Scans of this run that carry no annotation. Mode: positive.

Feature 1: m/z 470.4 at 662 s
ion 209.1: 0.055, ion 212.0: 0.027, ion 277.2: 0.044, ion 293.2: 0.080, ion 335.2: 0.029, ion 342.0: 0.108, ion 351.7: 0.106, ion 356.5: 0.235, ion 376.9: 0.024, ion 387.0: 0.082, ion 412.7: 0.021, ion 413.4: 0.053, ion 425.1: 0.104, ion 425.8: 0.105, ion 426.6: 0.141, ion 429.8: 0.051, ion 435.6: 0.087, ion 450.0: 0.113, ion 453.1: 0.430, ion 454.2: 1.000, ion 462.8: 0.062, ion 463.5: 0.155

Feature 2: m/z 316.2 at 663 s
ion 130.2: 0.041, ion 204.2: 0.042, ion 213.8: 0.067, ion 241.2: 0.032, ion 242.1: 0.059, ion 253.0: 0.066, ion 259.3: 0.082, ion 270.2: 0.034, ion 271.1: 0.055, ion 274.8: 0.177, ion 277.7: 0.020, ion 281.0: 0.117, ion 285.1: 0.101, ion 286.0: 0.084, ion 298.1: 0.220, ion 299.0: 1.000, ion 316.2: 0.040

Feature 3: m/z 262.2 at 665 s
ion 217.0: 0.083, ion 219.0: 0.169, ion 220.0: 1.000, ion 221.0: 0.181, ion 230.3: 0.045, ion 244.1: 0.050, ion 245.2: 0.085, ion 252.6: 0.024, ion 262.1: 0.093

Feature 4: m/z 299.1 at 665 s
ion 110.9: 0.031, ion 129.1: 0.171, ion 135.1: 0.205, ion 146.2: 0.031, ion 147.1: 0.067, ion 164.9: 1.000, ion 172.9: 0.021, ion 183.0: 0.025, ion 193.1: 0.021, ion 202.7: 0.048, ion 211.9: 0.021, ion 235.2: 0.022, ion 239.2: 0.044, ion 243.0: 0.047, ion 245.1: 0.027, ion 253.0: 0.089, ion 258.3: 0.093, ion 262.8: 0.115, ion 263.3: 0.111, ion 280.3: 0.051, ion 281.3: 0.359, ion 282.1: 0.031

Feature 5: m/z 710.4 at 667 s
ion 223.2: 0.028, ion 251.2: 0.029, ion 279.0: 0.027, ion 308.9: 0.102, ion 323.2: 0.021, ion 397.3: 0.024, ion 411.1: 0.028, ion 473.4: 0.034, ion 591.3: 0.112, ion 604.4: 0.023, ion 605.3: 0.021, ion 625.1: 0.026, ion 631.0: 0.036, ion 646.7: 0.027, ion 647.5: 0.036, ion 675.1: 0.106, ion 687.8: 0.034, ion 692.7: 0.169, ion 693.3: 1.000, ion 697.4: 0.058

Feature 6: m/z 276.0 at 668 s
ion 172.3: 0.072, ion 178.3: 0.041, ion 197.3: 0.035, ion 204.0: 0.031, ion 217.1: 0.022, ion 230.2: 0.080, ion 231.1: 0.039, ion 231.9: 0.030, ion 234.9: 1.000, ion 241.1: 0.026, ion 244.2: 0.046, ion 252.7: 0.064, ion 257.8: 0.051, ion 259.1: 0.189, ion 267.2: 0.034, ion 276.3: 0.104

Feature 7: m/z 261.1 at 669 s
ion 187.1: 0.188, ion 206.3: 0.022, ion 217.0: 0.185, ion 221.0: 0.116, ion 221.9: 0.022, ion 245.0: 1.000, ion 254.5: 0.021

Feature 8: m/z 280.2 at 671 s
ion 148.9: 0.063, ion 150.2: 0.088, ion 169.9: 0.040, ion 196.0: 0.028, ion 201.0: 0.122, ion 202.0: 0.035, ion 205.0: 0.094, ion 205.9: 0.073, ion 219.2: 0.035, ion 229.2: 0.030, ion 234.1: 0.048, ion 235.0: 0.146, ion 236.1: 0.115, ion 239.1: 0.118, ion 261.9: 0.094, ion 263.1: 1.000, ion 264.9: 0.034, ion 271.0: 0.106, ion 280.1: 0.071

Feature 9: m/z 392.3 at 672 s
ion 148.9: 1.000, ion 150.0: 0.472, ion 166.9: 0.339, ion 168.0: 0.094, ion 260.8: 0.094, ion 261.6: 0.134, ion 279.0: 0.180, ion 279.9: 0.285, ion 319.2: 0.041, ion 320.3: 0.026, ion 335.5: 0.020, ion 361.4: 0.026, ion 374.2: 0.075, ion 375.0: 0.026, ion 383.3: 0.021

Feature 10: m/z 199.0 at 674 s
ion 68.9: 0.358, ion 72.0: 0.106, ion 79.0: 0.170, ion 80.9: 0.310, ion 82.9: 0.661, ion 86.1: 0.160, ion 93.0: 0.321, ion 95.0: 0.267, ion 97.0: 0.680, ion 99.9: 0.214, ion 107.0: 0.405, ion 111.0: 0.292, ion 114.0: 0.244, ion 121.0: 0.327, ion 125.0: 0.144, ion 128.0: 0.214, ion 135.0: 0.089, ion 157.9: 0.647, ion 163.1: 0.102, ion 180.1: 0.113, ion 181.0: 0.222, ion 199.1: 1.000

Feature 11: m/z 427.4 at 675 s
ion 129.1: 0.559, ion 141.2: 0.109, ion 189.1: 0.039, ion 251.2: 0.186, ion 263.0: 0.030, ion 269.0: 1.000, ion 278.9: 0.028, ion 287.0: 0.462, ion 309.3: 0.067, ion 311.0: 0.022, ion 315.0: 0.077, ion 319.1: 0.057, ion 342.2: 0.193, ion 347.7: 0.039, ion 369.0: 0.028, ion 373.3: 0.056, ion 374.0: 0.093, ion 381.0: 0.101, ion 391.7: 0.055, ion 400.3: 0.038, ion 408.2: 0.026, ion 409.1: 0.230

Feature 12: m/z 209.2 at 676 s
ion 127.0: 0.713, ion 127.9: 1.000, ion 147.4: 0.036, ion 154.0: 0.101, ion 164.1: 0.077, ion 164.8: 0.034, ion 168.0: 0.029, ion 168.9: 0.281, ion 173.5: 0.038, ion 174.1: 0.063, ion 175.2: 0.027, ion 179.1: 0.056, ion 182.3: 0.031, ion 186.9: 0.049, ion 189.4: 0.613, ion 191.9: 0.094, ion 193.1: 0.212, ion 194.1: 0.032, ion 196.0: 0.043, ion 197.8: 0.056, ion 198.6: 0.044, ion 209.3: 0.093

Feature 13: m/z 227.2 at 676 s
ion 83.0: 0.029, ion 84.9: 0.038, ion 109.0: 0.069, ion 124.9: 0.036, ion 127.0: 0.363, ion 135.1: 0.068, ion 147.0: 0.027, ion 149.0: 0.057, ion 159.0: 0.080, ion 167.2: 0.030, ion 169.1: 0.089, ion 171.1: 0.026, ion 175.0: 0.032, ion 177.2: 0.052, ion 181.1: 0.092, ion 185.1: 0.067, ion 185.8: 0.040, ion 190.5: 0.036, ion 191.0: 0.112, ion 209.0: 1.000, ion 210.0: 0.031, ion 227.2: 0.162

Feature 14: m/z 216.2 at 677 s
ion 170.0: 0.052, ion 171.2: 0.118, ion 175.0: 0.168, ion 188.0: 0.020, ion 197.9: 1.000, ion 199.1: 0.383, ion 215.9: 0.279

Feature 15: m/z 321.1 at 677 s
ion 100.1: 0.273, ion 138.9: 0.118, ion 149.0: 0.295, ion 155.9: 0.803, ion 187.2: 0.230, ion 197.1: 0.203, ion 208.9: 0.407, ion 225.0: 0.189, ion 231.0: 0.172, ion 251.3: 0.123, ion 260.8: 0.247, ion 272.8: 0.170, ion 273.6: 0.163, ion 279.6: 0.233, ion 285.2: 0.303, ion 289.1: 0.131, ion 302.6: 0.287, ion 303.3: 1.000, ion 304.1: 0.164, ion 306.2: 0.344, ion 312.0: 0.147, ion 321.1: 0.638

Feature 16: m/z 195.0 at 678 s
ion 57.9: 0.035, ion 88.9: 0.047, ion 133.1: 0.042, ion 135.0: 0.197, ion 137.9: 0.079, ion 151.1: 0.032, ion 152.9: 0.043, ion 153.9: 1.000, ion 166.0: 0.021, ion 177.1: 0.112, ion 195.1: 0.053

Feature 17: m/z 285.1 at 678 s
ion 110.0: 0.115, ion 139.1: 0.477, ion 147.2: 0.155, ion 157.1: 1.000, ion 169.0: 0.998, ion 204.2: 0.168, ion 211.2: 0.140, ion 213.1: 0.371, ion 217.7: 0.191, ion 218.5: 0.282, ion 223.3: 0.276, ion 229.3: 0.264, ion 241.9: 0.203, ion 243.1: 0.279, ion 243.9: 0.321, ion 249.0: 0.140, ion 253.2: 0.114, ion 254.5: 0.145, ion 267.1: 0.500, ion 268.0: 0.204, ion 269.0: 0.207, ion 285.4: 0.235

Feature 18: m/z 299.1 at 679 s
ion 107.0: 0.023, ion 129.1: 0.107, ion 130.0: 0.099, ion 134.9: 0.185, ion 136.1: 0.282, ion 147.1: 0.075, ion 165.0: 1.000, ion 166.0: 0.551, ion 174.0: 0.031, ion 176.2: 0.036, ion 227.1: 0.029, ion 232.9: 0.027, ion 239.0: 0.026, ion 255.1: 0.033, ion 259.0: 0.098, ion 264.2: 0.044, ion 265.0: 0.026, ion 281.4: 0.030, ion 282.1: 0.134, ion 283.0: 0.025, ion 288.1: 0.054

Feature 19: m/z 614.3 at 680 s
ion 323.1: 0.120, ion 394.2: 0.034, ion 435.1: 0.578, ion 467.4: 0.315, ion 480.5: 0.243, ion 524.0: 0.261, ion 562.5: 0.088, ion 567.6: 0.233, ion 568.2: 0.241, ion 568.8: 1.000, ion 570.5: 0.139, ion 595.9: 0.193, ion 598.4: 0.132

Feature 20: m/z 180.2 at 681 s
ion 88.0: 0.027, ion 89.9: 0.038, ion 91.3: 0.025, ion 98.0: 0.039, ion 134.2: 0.032, ion 137.2: 0.034, ion 139.0: 0.021, ion 151.9: 0.068, ion 159.6: 0.031, ion 160.1: 0.044, ion 162.1: 0.110, ion 163.0: 1.000, ion 168.1: 0.032, ion 180.1: 0.120

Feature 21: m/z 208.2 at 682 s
ion 73.0: 0.024, ion 132.2: 0.078, ion 144.1: 0.068, ion 149.1: 0.096, ion 152.0: 0.051, ion 155.2: 0.024, ion 162.1: 0.069, ion 163.2: 0.227, ion 165.1: 0.026, ion 166.0: 0.132, ion 166.9: 1.000, ion 176.1: 0.045, ion 180.4: 0.104, ion 183.0: 0.036, ion 184.2: 0.047, ion 185.1: 0.161, ion 187.6: 0.075, ion 188.1: 0.058, ion 190.1: 0.133, ion 191.2: 0.092, ion 193.2: 0.051, ion 208.2: 0.064

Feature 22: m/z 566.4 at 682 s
ion 209.1: 0.043, ion 322.2: 0.125, ion 435.3: 0.335, ion 453.5: 0.034, ion 548.3: 1.000, ion 548.9: 0.047, ion 549.5: 0.038, ion 566.5: 0.107

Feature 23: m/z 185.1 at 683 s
ion 95.0: 0.032, ion 113.0: 0.049, ion 114.2: 0.043, ion 125.0: 0.065, ion 139.1: 0.069, ion 140.0: 0.036, ion 141.0: 0.336, ion 143.0: 0.113, ion 143.9: 1.000, ion 149.0: 0.049, ion 152.9: 0.047, ion 157.0: 0.093, ion 163.9: 0.047, ion 164.7: 0.026, ion 167.0: 0.699, ion 168.0: 0.056, ion 176.0: 0.123, ion 185.1: 0.714

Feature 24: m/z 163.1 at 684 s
ion 88.9: 0.260, ion 89.8: 0.321, ion 100.9: 0.026, ion 102.0: 0.133, ion 107.0: 0.899, ion 107.9: 1.000, ion 146.0: 0.069

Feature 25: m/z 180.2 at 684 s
ion 121.0: 0.028, ion 125.1: 0.038, ion 133.5: 0.025, ion 135.0: 0.035, ion 139.1: 0.049, ion 139.9: 0.291, ion 145.2: 0.025, ion 149.0: 0.232, ion 160.4: 0.074, ion 163.0: 1.000, ion 164.1: 0.591

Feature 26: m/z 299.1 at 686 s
ion 90.9: 0.040, ion 128.8: 0.072, ion 135.0: 0.395, ion 147.1: 0.061, ion 164.9: 1.000, ion 175.1: 0.039, ion 181.7: 0.042, ion 201.2: 0.073, ion 214.9: 0.044, ion 227.3: 0.040, ion 239.1: 0.087, ion 253.1: 0.093, ion 256.7: 0.054, ion 258.0: 0.278, ion 261.1: 0.089, ion 263.0: 0.080, ion 273.0: 0.067, ion 278.6: 0.107, ion 280.9: 0.226, ion 282.0: 0.130, ion 289.5: 0.052, ion 299.1: 0.195

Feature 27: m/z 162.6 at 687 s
ion 88.9: 0.409, ion 101.0: 0.112, ion 107.0: 1.000, ion 116.9: 0.024, ion 119.0: 0.044, ion 120.0: 0.031, ion 121.1: 0.070, ion 121.8: 0.107, ion 133.1: 0.079, ion 134.2: 0.067, ion 144.2: 0.025, ion 145.0: 0.075, ion 163.0: 0.632

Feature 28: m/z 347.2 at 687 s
ion 151.2: 0.041, ion 156.9: 0.066, ion 169.2: 0.141, ion 185.0: 1.000, ion 191.2: 0.040, ion 202.8: 0.039, ion 209.2: 0.039, ion 233.1: 0.062, ion 259.1: 0.040, ion 266.2: 0.146, ion 273.1: 0.058, ion 283.3: 0.043, ion 286.5: 0.063, ion 292.9: 0.040, ion 301.1: 0.219, ion 306.1: 0.073, ion 310.8: 0.184, ion 315.1: 0.101, ion 319.1: 0.062, ion 329.1: 0.341, ion 329.7: 0.139, ion 347.2: 0.092

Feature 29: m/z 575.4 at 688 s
ion 184.2: 0.056, ion 185.1: 0.538, ion 221.2: 0.120, ion 331.3: 0.059, ion 332.1: 0.169, ion 350.3: 0.173, ion 394.4: 0.149, ion 401.0: 0.107, ion 402.0: 0.158, ion 413.2: 1.000, ion 453.6: 0.184, ion 454.1: 0.229, ion 523.2: 0.574, ion 529.3: 0.265, ion 536.9: 0.111, ion 538.9: 0.735, ion 539.7: 0.118

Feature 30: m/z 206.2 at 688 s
ion 82.0: 0.069, ion 83.9: 0.069, ion 116.0: 0.355, ion 124.1: 0.251, ion 135.2: 0.057, ion 144.2: 0.146, ion 148.2: 0.035, ion 149.1: 0.025, ion 149.8: 0.126, ion 151.6: 0.241, ion 161.1: 0.144, ion 163.0: 0.212, ion 164.0: 0.167, ion 165.0: 0.387, ion 170.1: 0.209, ion 176.0: 0.390, ion 178.2: 0.099, ion 182.6: 0.101, ion 185.3: 0.965, ion 188.1: 1.000, ion 189.1: 0.141, ion 206.1: 0.476

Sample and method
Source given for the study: sea water
Acquired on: TSQ Vantage (Thermo Scientific)
Sample: method: reverse phase LC, TSQ Vantage SRM, ESI; material: surface seawater; setting: coastal bay, surface water
Study: MetaboLights MTBLS293 - GNPS Metabolites from surface seawater collected in Narragansett Bay
Tags: sea water
